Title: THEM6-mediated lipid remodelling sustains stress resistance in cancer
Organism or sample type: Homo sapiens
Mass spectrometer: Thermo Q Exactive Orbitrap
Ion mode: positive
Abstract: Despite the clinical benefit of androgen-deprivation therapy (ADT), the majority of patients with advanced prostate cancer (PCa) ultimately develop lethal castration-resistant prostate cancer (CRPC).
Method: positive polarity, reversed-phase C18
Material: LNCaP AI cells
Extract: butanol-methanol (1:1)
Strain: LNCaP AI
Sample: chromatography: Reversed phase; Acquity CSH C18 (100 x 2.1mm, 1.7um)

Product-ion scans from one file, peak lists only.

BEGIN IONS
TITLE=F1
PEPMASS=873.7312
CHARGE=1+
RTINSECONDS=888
84.998 82
139.169 85
140.075 86
168.972 77
188.855 100
326.899 99
751.394 98
END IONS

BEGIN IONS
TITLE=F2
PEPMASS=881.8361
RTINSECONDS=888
62.902 67
66.027 72
86.060 79
535.702 100
553.566 84
END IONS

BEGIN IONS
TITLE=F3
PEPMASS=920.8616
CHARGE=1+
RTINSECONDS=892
67.921 48
68.886 45
68.890 50
88.112 100
90.923 44
185.945 56
695.285 59
715.287 56
818.030 60
END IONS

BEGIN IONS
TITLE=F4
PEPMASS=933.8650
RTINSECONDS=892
100.885 24
279.338 26
525.919 23
632.564 40
633.573 100
634.572 98
858.362 31
END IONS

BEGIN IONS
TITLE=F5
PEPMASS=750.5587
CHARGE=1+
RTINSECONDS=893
88.112 100
247.021 2
307.877 3
585.813 2
END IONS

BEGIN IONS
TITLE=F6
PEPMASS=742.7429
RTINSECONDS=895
59.049 7
108.877 5
117.091 6
277.348 6
413.723 6
426.826 7
510.766 44
528.777 100
546.791 56
608.733 6
END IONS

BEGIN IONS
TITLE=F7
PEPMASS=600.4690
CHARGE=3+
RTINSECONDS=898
133.086 16
164.930 2
177.112 10
221.138 2
284.889 9
327.204 3
368.825 2
386.836 28
404.848 100
415.254 39
574.137 2
600.471 13
651.046 2
847.795 3
END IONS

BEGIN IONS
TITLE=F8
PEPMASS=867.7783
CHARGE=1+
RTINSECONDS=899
65.071 3
110.922 3
182.955 3
453.370 3
466.398 4
594.549 6
691.051 3
827.430 4
867.780 100
END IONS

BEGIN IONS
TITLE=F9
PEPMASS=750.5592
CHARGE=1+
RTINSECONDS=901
88.112 100
384.897 2
END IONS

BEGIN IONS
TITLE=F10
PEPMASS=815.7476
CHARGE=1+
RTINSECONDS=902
85.101 4
122.865 4
543.194 4
649.002 4
815.748 100
END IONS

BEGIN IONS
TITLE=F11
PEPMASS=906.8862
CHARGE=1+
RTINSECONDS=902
70.011 4
71.086 5
74.012 5
88.112 100
120.859 5
178.896 5
245.220 5
339.312 5
579.534 6
605.552 9
607.559 7
END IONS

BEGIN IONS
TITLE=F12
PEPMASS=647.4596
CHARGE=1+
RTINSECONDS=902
59.019 2
63.089 2
65.909 2
74.055 2
129.052 2
179.004 3
229.126 2
441.293 4
515.829 2
647.460 100
END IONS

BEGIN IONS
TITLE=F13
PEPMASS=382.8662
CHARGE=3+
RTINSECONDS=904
142.948 9
164.930 61
244.896 5
262.907 17
266.878 42
284.889 100
346.846 4
364.856 6
382.866 2
END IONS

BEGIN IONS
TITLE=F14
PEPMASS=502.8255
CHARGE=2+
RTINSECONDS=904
88.112 20
164.930 24
266.878 18
284.889 64
306.872 11
368.827 28
386.837 100
404.848 70
END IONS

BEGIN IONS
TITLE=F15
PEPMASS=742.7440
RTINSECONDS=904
59.050 6
117.937 4
123.856 5
186.994 5
408.818 6
426.827 12
448.808 7
484.822 6
510.767 31
511.724 5
521.445 6
525.781 5
528.779 100
546.788 65
END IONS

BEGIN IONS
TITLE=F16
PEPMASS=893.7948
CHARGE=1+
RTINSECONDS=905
66.031 8
72.906 9
74.077 9
158.987 10
319.050 12
466.881 11
544.414 12
581.566 10
893.794 100
END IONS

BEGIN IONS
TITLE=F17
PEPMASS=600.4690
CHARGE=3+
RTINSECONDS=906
133.086 18
164.930 2
177.112 13
266.880 2
284.889 10
353.829 3
368.826 3
386.838 31
404.848 100
415.255 40
439.089 2
464.720 2
502.828 4
509.086 2
600.467 9
END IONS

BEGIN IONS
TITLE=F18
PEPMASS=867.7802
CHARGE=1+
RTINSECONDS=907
102.124 8
104.029 7
137.861 8
317.059 11
407.172 9
541.862 9
867.773 100
END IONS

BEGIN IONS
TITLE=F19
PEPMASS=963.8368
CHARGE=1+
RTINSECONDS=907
74.096 6
86.904 6
130.117 5
145.117 5
172.843 5
239.286 5
246.255 5
306.156 5
686.636 7
735.644 6
963.838 100
END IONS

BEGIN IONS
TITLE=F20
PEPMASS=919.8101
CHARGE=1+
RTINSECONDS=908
87.938 6
89.873 6
162.016 6
169.045 6
210.040 7
435.713 6
919.809 100
END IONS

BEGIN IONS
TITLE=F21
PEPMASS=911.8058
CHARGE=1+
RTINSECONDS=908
201.970 4
224.273 4
256.285 4
481.352 4
531.607 5
542.680 4
624.029 5
755.548 6
851.413 4
911.804 100
END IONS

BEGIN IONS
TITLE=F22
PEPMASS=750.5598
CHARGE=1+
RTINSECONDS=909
88.112 100
119.903 2
263.252 3
448.972 2
601.436 2
END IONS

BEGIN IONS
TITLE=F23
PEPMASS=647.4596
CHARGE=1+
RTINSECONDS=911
62.046 3
66.026 3
69.921 2
180.147 3
225.923 2
396.921 3
440.694 4
464.421 4
480.033 3
528.376 4
550.864 3
647.458 100
END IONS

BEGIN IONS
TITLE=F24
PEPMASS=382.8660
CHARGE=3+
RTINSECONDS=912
142.948 9
164.930 66
244.897 7
262.907 17
266.878 43
284.889 100
346.846 3
364.855 6
382.865 3
END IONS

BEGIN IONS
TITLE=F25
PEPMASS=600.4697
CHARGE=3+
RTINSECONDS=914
133.086 22
177.112 10
284.889 10
382.866 3
386.838 30
400.021 2
404.848 100
415.068 2
415.254 38
454.820 2
469.705 2
474.523 2
502.826 3
600.471 11
689.533 2
799.211 2
1430.179 3
END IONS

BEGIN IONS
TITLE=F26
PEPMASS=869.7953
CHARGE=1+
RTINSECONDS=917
162.144 5
165.016 5
468.167 5
869.794 100
END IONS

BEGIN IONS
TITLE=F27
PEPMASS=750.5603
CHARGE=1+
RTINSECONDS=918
88.112 100
597.341 2
END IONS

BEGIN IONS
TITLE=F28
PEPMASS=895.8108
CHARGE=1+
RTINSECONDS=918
63.945 5
96.991 6
149.005 6
644.161 8
895.811 100
END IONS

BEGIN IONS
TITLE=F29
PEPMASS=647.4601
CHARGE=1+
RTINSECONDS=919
69.002 3
74.039 2
83.913 2
112.988 3
117.022 3
182.828 3
213.093 3
441.293 15
510.597 3
570.356 3
647.460 100
END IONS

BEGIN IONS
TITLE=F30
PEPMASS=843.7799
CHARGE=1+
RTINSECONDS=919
59.050 4
408.936 5
409.416 5
432.002 5
606.361 5
680.727 6
843.777 100
END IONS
